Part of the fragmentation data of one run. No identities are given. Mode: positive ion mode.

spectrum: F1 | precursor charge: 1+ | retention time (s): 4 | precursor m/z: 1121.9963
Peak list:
1121.9937 (rel. 100)
334.9654 (rel. 19)
334.9194 (rel. 13)
746.2913 (rel. 8)
466.0227 (rel. 8)
552.0449 (rel. 8)
746.4091 (rel. 7)
865.8612 (rel. 7)
221.1127 (rel. 6)

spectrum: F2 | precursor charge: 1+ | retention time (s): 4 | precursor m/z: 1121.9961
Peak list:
1121.9938 (rel. 100)
334.9117 (rel. 13)
334.9585 (rel. 11)
746.3526 (rel. 6)
888.5630 (rel. 6)
259.3102 (rel. 6)
944.7172 (rel. 6)
788.4337 (rel. 5)
1055.6700 (rel. 5)
79.0358 (rel. 5)
82.9249 (rel. 4)

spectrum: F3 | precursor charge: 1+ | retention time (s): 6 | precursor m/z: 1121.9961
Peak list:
1121.9932 (rel. 100)
334.9480 (rel. 18)
334.9026 (rel. 11)
1070.5513 (rel. 9)
661.0458 (rel. 6)
746.4375 (rel. 6)
1014.0062 (rel. 6)
82.9292 (rel. 6)
746.3129 (rel. 6)
111.8687 (rel. 5)
159.8595 (rel. 5)
437.1852 (rel. 5)
111.0690 (rel. 5)

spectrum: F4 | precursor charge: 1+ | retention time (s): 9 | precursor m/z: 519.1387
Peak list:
299.0616 (rel. 100)
167.0555 (rel. 34)
344.9760 (rel. 20)
415.0373 (rel. 16)
359.0274 (rel. 14)
91.0578 (rel. 13)
149.0445 (rel. 13)
281.0512 (rel. 10)
239.0945 (rel. 9)
334.9060 (rel. 7)
223.0633 (rel. 6)
73.0475 (rel. 6)
225.0423 (rel. 5)
283.0325 (rel. 3)
82.9420 (rel. 2)
492.2057 (rel. 2)
371.3366 (rel. 2)
151.1600 (rel. 2)

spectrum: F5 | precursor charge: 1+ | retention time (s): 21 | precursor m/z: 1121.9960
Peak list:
1121.9935 (rel. 100)
334.9415 (rel. 21)
746.2939 (rel. 11)
334.8992 (rel. 7)
1070.4358 (rel. 6)
635.4075 (rel. 6)
82.9225 (rel. 6)
851.7757 (rel. 6)
558.0380 (rel. 6)
379.1002 (rel. 5)
316.7186 (rel. 5)
188.8906 (rel. 4)
137.0084 (rel. 4)
84.0864 (rel. 4)

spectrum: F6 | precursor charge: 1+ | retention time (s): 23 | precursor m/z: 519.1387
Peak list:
299.0616 (rel. 100)
167.0555 (rel. 37)
344.9759 (rel. 23)
91.0579 (rel. 17)
415.0361 (rel. 15)
359.0299 (rel. 11)
281.0510 (rel. 11)
149.0452 (rel. 9)
239.0953 (rel. 7)
73.0476 (rel. 5)
334.9183 (rel. 5)
223.0631 (rel. 4)
225.0421 (rel. 3)
263.9505 (rel. 2)

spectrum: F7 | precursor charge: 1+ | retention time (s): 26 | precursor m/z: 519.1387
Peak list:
299.0617 (rel. 100)
167.0554 (rel. 38)
344.9753 (rel. 21)
91.0579 (rel. 18)
415.0379 (rel. 15)
359.0290 (rel. 12)
149.0447 (rel. 10)
281.0523 (rel. 10)
239.0947 (rel. 7)
73.0475 (rel. 7)
334.9204 (rel. 6)
223.0640 (rel. 5)
225.0432 (rel. 4)
383.6758 (rel. 3)
375.0975 (rel. 2)

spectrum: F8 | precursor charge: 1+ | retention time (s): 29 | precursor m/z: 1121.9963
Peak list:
1121.9979 (rel. 100)
334.9294 (rel. 21)
334.9725 (rel. 12)
890.7892 (rel. 8)
802.2189 (rel. 7)
746.3078 (rel. 7)
380.0253 (rel. 6)
628.6492 (rel. 6)
82.9150 (rel. 6)
190.9360 (rel. 5)
218.2014 (rel. 5)
115.0940 (rel. 5)

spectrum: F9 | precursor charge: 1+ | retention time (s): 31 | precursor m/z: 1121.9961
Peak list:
1121.9961 (rel. 100)
334.9279 (rel. 22)
334.9712 (rel. 14)
746.1441 (rel. 12)
552.0241 (rel. 10)
1070.1719 (rel. 10)
335.0035 (rel. 8)
284.2437 (rel. 8)
138.9676 (rel. 7)

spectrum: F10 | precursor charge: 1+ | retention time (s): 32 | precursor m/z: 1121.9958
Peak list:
1121.9973 (rel. 100)
334.9395 (rel. 26)
746.1690 (rel. 14)
334.9827 (rel. 11)
82.9031 (rel. 6)
235.9269 (rel. 6)
145.9987 (rel. 6)
186.8243 (rel. 5)

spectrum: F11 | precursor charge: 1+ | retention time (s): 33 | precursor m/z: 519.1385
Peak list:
299.0616 (rel. 100)
167.0555 (rel. 37)
344.9760 (rel. 18)
91.0579 (rel. 17)
359.0286 (rel. 14)
415.0372 (rel. 12)
149.0448 (rel. 11)
281.0514 (rel. 10)
239.0952 (rel. 10)
334.9669 (rel. 8)
73.0475 (rel. 7)
223.0629 (rel. 5)
334.9240 (rel. 4)
221.0837 (rel. 3)
262.9076 (rel. 3)
435.2228 (rel. 2)
515.2002 (rel. 2)
128.9476 (rel. 2)

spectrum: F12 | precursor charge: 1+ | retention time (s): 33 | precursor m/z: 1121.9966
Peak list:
1121.9961 (rel. 100)
334.9284 (rel. 22)
334.9715 (rel. 14)
746.2295 (rel. 9)
82.9108 (rel. 7)
125.8471 (rel. 6)

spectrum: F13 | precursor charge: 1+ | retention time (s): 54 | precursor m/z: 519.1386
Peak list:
299.0615 (rel. 100)
167.0554 (rel. 33)
344.9760 (rel. 17)
91.0577 (rel. 14)
239.0959 (rel. 13)
415.0344 (rel. 13)
359.0275 (rel. 11)
281.0515 (rel. 10)
149.0450 (rel. 10)
73.0474 (rel. 7)
335.0426 (rel. 7)
423.4642 (rel. 4)
335.0066 (rel. 4)
117.1348 (rel. 3)
423.4130 (rel. 3)
221.0851 (rel. 3)
380.2972 (rel. 3)
331.6762 (rel. 3)
126.8656 (rel. 2)
261.7878 (rel. 2)
271.0137 (rel. 2)
58.0343 (rel. 2)
66.9996 (rel. 2)

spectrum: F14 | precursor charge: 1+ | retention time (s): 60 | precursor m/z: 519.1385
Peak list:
299.0615 (rel. 100)
167.0555 (rel. 39)
344.9751 (rel. 21)
91.0580 (rel. 19)
415.0362 (rel. 16)
239.0949 (rel. 12)
281.0501 (rel. 11)
149.0445 (rel. 11)
359.0293 (rel. 10)
335.0260 (rel. 8)
73.0475 (rel. 7)
335.0634 (rel. 5)
223.0640 (rel. 5)
492.0206 (rel. 3)
298.7585 (rel. 3)
315.9513 (rel. 3)
83.0839 (rel. 2)
75.0598 (rel. 2)

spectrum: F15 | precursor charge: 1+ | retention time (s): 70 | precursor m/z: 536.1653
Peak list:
299.0616 (rel. 100)
167.0552 (rel. 31)
415.0353 (rel. 20)
281.0512 (rel. 11)
344.9771 (rel. 11)
239.0948 (rel. 9)
335.0466 (rel. 9)
359.0280 (rel. 8)
503.1073 (rel. 8)
91.0579 (rel. 7)
149.0450 (rel. 6)
223.0639 (rel. 6)

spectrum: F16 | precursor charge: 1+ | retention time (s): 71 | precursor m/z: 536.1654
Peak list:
299.0617 (rel. 100)
167.0553 (rel. 34)
415.0370 (rel. 30)
149.0448 (rel. 14)
239.0949 (rel. 11)
281.0508 (rel. 10)
335.0602 (rel. 10)
359.0282 (rel. 9)
503.1078 (rel. 9)
344.9770 (rel. 9)
91.0579 (rel. 8)
335.0178 (rel. 6)
73.0475 (rel. 5)
223.0640 (rel. 5)
423.4858 (rel. 4)
231.1097 (rel. 4)
433.7457 (rel. 3)
384.1057 (rel. 3)
140.8825 (rel. 3)
332.9057 (rel. 3)
162.8808 (rel. 3)
90.9385 (rel. 3)
97.9941 (rel. 3)

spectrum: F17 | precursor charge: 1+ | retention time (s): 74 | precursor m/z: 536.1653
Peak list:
299.0616 (rel. 100)
167.0553 (rel. 26)
415.0371 (rel. 23)
344.9765 (rel. 12)
281.0521 (rel. 11)
239.0937 (rel. 10)
359.0272 (rel. 8)
149.0451 (rel. 8)
503.1062 (rel. 7)
335.0617 (rel. 7)
91.0579 (rel. 6)
223.0638 (rel. 5)
335.0264 (rel. 4)
335.1149 (rel. 4)
297.0827 (rel. 4)
323.7163 (rel. 4)
326.9662 (rel. 3)
502.9045 (rel. 3)
76.0957 (rel. 3)
56.0371 (rel. 2)

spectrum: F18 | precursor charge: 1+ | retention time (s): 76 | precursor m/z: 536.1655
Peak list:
299.0614 (rel. 100)
167.0553 (rel. 27)
415.0361 (rel. 24)
344.9744 (rel. 14)
335.0623 (rel. 12)
281.0513 (rel. 12)
359.0283 (rel. 11)
149.0454 (rel. 9)
239.0946 (rel. 8)
91.0576 (rel. 7)
223.0632 (rel. 5)
503.1078 (rel. 5)
73.0474 (rel. 3)
88.9208 (rel. 3)
154.1422 (rel. 3)
213.1633 (rel. 3)

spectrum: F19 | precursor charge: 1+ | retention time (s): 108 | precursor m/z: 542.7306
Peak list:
206.8859 (rel. 100)
122.9247 (rel. 65)
290.8471 (rel. 25)

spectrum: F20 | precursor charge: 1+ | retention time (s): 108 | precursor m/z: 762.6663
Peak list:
206.8858 (rel. 100)
274.8731 (rel. 95)
290.8470 (rel. 91)
122.9247 (rel. 71)
190.9119 (rel. 25)
358.8344 (rel. 11)
258.8991 (rel. 7)
442.7963 (rel. 6)
426.8238 (rel. 5)
342.8613 (rel. 2)

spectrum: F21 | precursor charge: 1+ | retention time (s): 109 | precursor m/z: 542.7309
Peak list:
206.8857 (rel. 100)
122.9245 (rel. 62)
290.8482 (rel. 33)
102.9819 (rel. 4)
68.8809 (rel. 4)

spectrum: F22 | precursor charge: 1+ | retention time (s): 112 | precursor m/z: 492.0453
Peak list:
341.0147 (rel. 100)
277.0164 (rel. 60)
207.9949 (rel. 19)
226.0055 (rel. 12)
189.9841 (rel. 3)
295.0266 (rel. 3)
233.0275 (rel. 2)

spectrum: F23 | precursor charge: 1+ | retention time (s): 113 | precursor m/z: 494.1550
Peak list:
152.0376 (rel. 100)
88.0398 (rel. 55)
343.0111 (rel. 14)
277.0167 (rel. 8)
341.0145 (rel. 6)
279.0122 (rel. 5)
207.9952 (rel. 2)

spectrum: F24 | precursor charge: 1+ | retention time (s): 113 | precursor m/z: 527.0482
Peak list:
273.9860 (rel. 100)
255.9751 (rel. 76)
376.0193 (rel. 45)
358.0064 (rel. 28)
285.9860 (rel. 24)
327.9972 (rel. 15)
335.0466 (rel. 14)
315.9961 (rel. 14)
211.9857 (rel. 10)
335.0090 (rel. 10)
231.9752 (rel. 8)
423.5170 (rel. 7)
365.1071 (rel. 6)
204.8280 (rel. 6)
95.9193 (rel. 5)
66.0093 (rel. 5)

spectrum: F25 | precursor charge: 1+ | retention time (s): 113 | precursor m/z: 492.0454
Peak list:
341.0148 (rel. 100)
277.0165 (rel. 61)
207.9950 (rel. 18)
226.0056 (rel. 13)
335.0282 (rel. 5)
189.9854 (rel. 4)
295.0266 (rel. 3)
423.4889 (rel. 2)

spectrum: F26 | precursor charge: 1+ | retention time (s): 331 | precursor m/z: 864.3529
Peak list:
163.0753 (rel. 100)
161.0596 (rel. 90)
131.0493 (rel. 81)
179.0701 (rel. 30)
311.1262 (rel. 23)
137.0596 (rel. 13)
165.0551 (rel. 13)
133.0284 (rel. 9)
187.0760 (rel. 9)
334.8492 (rel. 9)
85.0291 (rel. 6)
746.2759 (rel. 6)
133.0646 (rel. 5)
175.0760 (rel. 5)
334.8076 (rel. 5)
291.1017 (rel. 4)
247.9890 (rel. 4)
61.9415 (rel. 3)
82.9204 (rel. 3)

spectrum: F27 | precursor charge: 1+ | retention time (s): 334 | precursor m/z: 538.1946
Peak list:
376.1390 (rel. 100)
341.1017 (rel. 54)
162.0674 (rel. 30)
330.1334 (rel. 24)
161.0599 (rel. 22)
222.0762 (rel. 20)
346.1291 (rel. 18)
205.0493 (rel. 13)
299.0918 (rel. 13)
359.1129 (rel. 12)
329.1021 (rel. 10)
295.0966 (rel. 10)
299.0614 (rel. 10)
301.0598 (rel. 10)
163.0759 (rel. 9)
283.0962 (rel. 8)
85.0290 (rel. 6)
309.0766 (rel. 5)
137.0597 (rel. 5)
285.1139 (rel. 4)
131.0496 (rel. 4)
167.0558 (rel. 4)
100.1122 (rel. 4)
139.0390 (rel. 3)
231.9329 (rel. 3)
311.0915 (rel. 3)
127.0390 (rel. 3)
411.4567 (rel. 3)
150.0551 (rel. 3)
177.0274 (rel. 3)

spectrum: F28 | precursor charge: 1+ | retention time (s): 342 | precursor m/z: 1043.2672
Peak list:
573.1025 (rel. 100)
555.0920 (rel. 17)
735.1566 (rel. 11)
437.0494 (rel. 5)
411.0704 (rel. 2)

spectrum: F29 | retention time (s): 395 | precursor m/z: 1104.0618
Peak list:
322.0919 (rel. 100)
323.0952 (rel. 39)
408.3701 (rel. 38)
407.3668 (rel. 36)
276.0865 (rel. 36)
340.1025 (rel. 35)
747.4651 (rel. 25)
341.1057 (rel. 15)
191.1794 (rel. 15)
277.0923 (rel. 13)
217.1948 (rel. 11)
294.0971 (rel. 11)
746.4617 (rel. 9)
748.4651 (rel. 9)
203.1791 (rel. 6)
192.1830 (rel. 6)
765.4757 (rel. 5)
177.1636 (rel. 5)
409.3752 (rel. 5)
218.1987 (rel. 5)
189.1636 (rel. 5)
324.0978 (rel. 5)
305.0638 (rel. 5)
259.0594 (rel. 4)
248.0914 (rel. 4)
425.3770 (rel. 4)
426.3814 (rel. 4)
198.0762 (rel. 4)
941.5096 (rel. 4)
201.1639 (rel. 3)
163.0602 (rel. 3)
252.0863 (rel. 3)
295.1022 (rel. 3)
557.2904 (rel. 3)
229.1947 (rel. 3)
231.0654 (rel. 3)

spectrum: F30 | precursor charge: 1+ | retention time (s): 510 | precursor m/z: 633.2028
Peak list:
333.1506 (rel. 100)
372.9885 (rel. 63)
335.2577 (rel. 43)
407.1879 (rel. 39)
298.9519 (rel. 19)
354.9780 (rel. 17)
615.1902 (rel. 15)
633.2023 (rel. 15)
198.9689 (rel. 11)
336.9667 (rel. 11)
312.9675 (rel. 10)
230.9949 (rel. 7)
262.9303 (rel. 6)
280.9416 (rel. 6)
270.9571 (rel. 5)
331.1360 (rel. 4)
273.0057 (rel. 4)
164.9846 (rel. 3)
233.0101 (rel. 3)
335.0667 (rel. 2)
95.0859 (rel. 2)
82.9149 (rel. 2)
315.8962 (rel. 2)
206.9943 (rel. 2)

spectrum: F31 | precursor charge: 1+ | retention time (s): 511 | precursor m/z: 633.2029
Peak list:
333.1505 (rel. 100)
372.9879 (rel. 61)
407.1879 (rel. 42)
335.2574 (rel. 41)
633.2020 (rel. 17)
298.9519 (rel. 17)
354.9769 (rel. 14)
615.1935 (rel. 13)
336.9678 (rel. 11)
198.9681 (rel. 11)
280.9413 (rel. 7)
312.9669 (rel. 6)
230.9954 (rel. 5)
262.9297 (rel. 5)
414.0150 (rel. 4)
270.9568 (rel. 4)
331.1333 (rel. 3)
233.0104 (rel. 3)
468.4068 (rel. 3)
81.0706 (rel. 3)
273.0069 (rel. 2)
206.9951 (rel. 2)
447.7884 (rel. 2)

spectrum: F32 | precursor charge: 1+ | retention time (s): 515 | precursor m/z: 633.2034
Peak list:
333.1507 (rel. 100)
372.9881 (rel. 59)
335.2578 (rel. 41)
407.1865 (rel. 34)
354.9788 (rel. 20)
298.9519 (rel. 18)
633.2025 (rel. 14)
615.1866 (rel. 13)
198.9686 (rel. 12)
336.9675 (rel. 10)
262.9313 (rel. 8)
280.9422 (rel. 6)
230.9944 (rel. 6)
312.9662 (rel. 5)
270.9562 (rel. 4)
630.7623 (rel. 4)
80.1038 (rel. 3)
83.0539 (rel. 3)
62.9363 (rel. 2)

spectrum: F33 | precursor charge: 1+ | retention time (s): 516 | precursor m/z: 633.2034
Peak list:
333.1507 (rel. 100)
372.9883 (rel. 62)
335.2579 (rel. 54)
407.1889 (rel. 47)
354.9774 (rel. 22)
615.1909 (rel. 18)
298.9535 (rel. 18)
633.2042 (rel. 17)
336.9673 (rel. 12)
262.9290 (rel. 9)
198.9686 (rel. 9)
230.9956 (rel. 8)
312.9667 (rel. 7)
280.9413 (rel. 5)
371.1261 (rel. 4)

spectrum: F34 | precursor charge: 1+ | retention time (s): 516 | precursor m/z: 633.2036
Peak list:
333.1506 (rel. 100)
372.9880 (rel. 65)
335.2577 (rel. 52)
407.1876 (rel. 39)
633.2023 (rel. 19)
615.1923 (rel. 18)
298.9516 (rel. 16)
336.9674 (rel. 15)
335.0408 (rel. 15)
354.9786 (rel. 14)
198.9687 (rel. 13)
230.9943 (rel. 8)
334.9985 (rel. 7)
262.9290 (rel. 6)
82.9243 (rel. 5)
552.2180 (rel. 5)
312.9685 (rel. 5)
383.2217 (rel. 4)
219.1649 (rel. 4)
120.9466 (rel. 3)
170.0859 (rel. 3)

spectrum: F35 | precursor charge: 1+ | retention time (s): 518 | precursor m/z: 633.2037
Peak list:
333.1511 (rel. 100)
372.9875 (rel. 66)
335.2574 (rel. 49)
407.1871 (rel. 44)
354.9768 (rel. 24)
298.9509 (rel. 18)
633.2018 (rel. 18)
615.1929 (rel. 15)
335.0364 (rel. 13)
198.9691 (rel. 13)
334.9995 (rel. 10)
336.9680 (rel. 10)
262.9296 (rel. 9)
312.9634 (rel. 8)
335.0960 (rel. 8)
415.8711 (rel. 7)
150.9644 (rel. 6)
331.1376 (rel. 5)
73.8767 (rel. 4)

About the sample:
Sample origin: Brassica oleracea
MS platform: Orbitrap Fusion
Setting: botanical garden, adult live plants
Material: stem
Title: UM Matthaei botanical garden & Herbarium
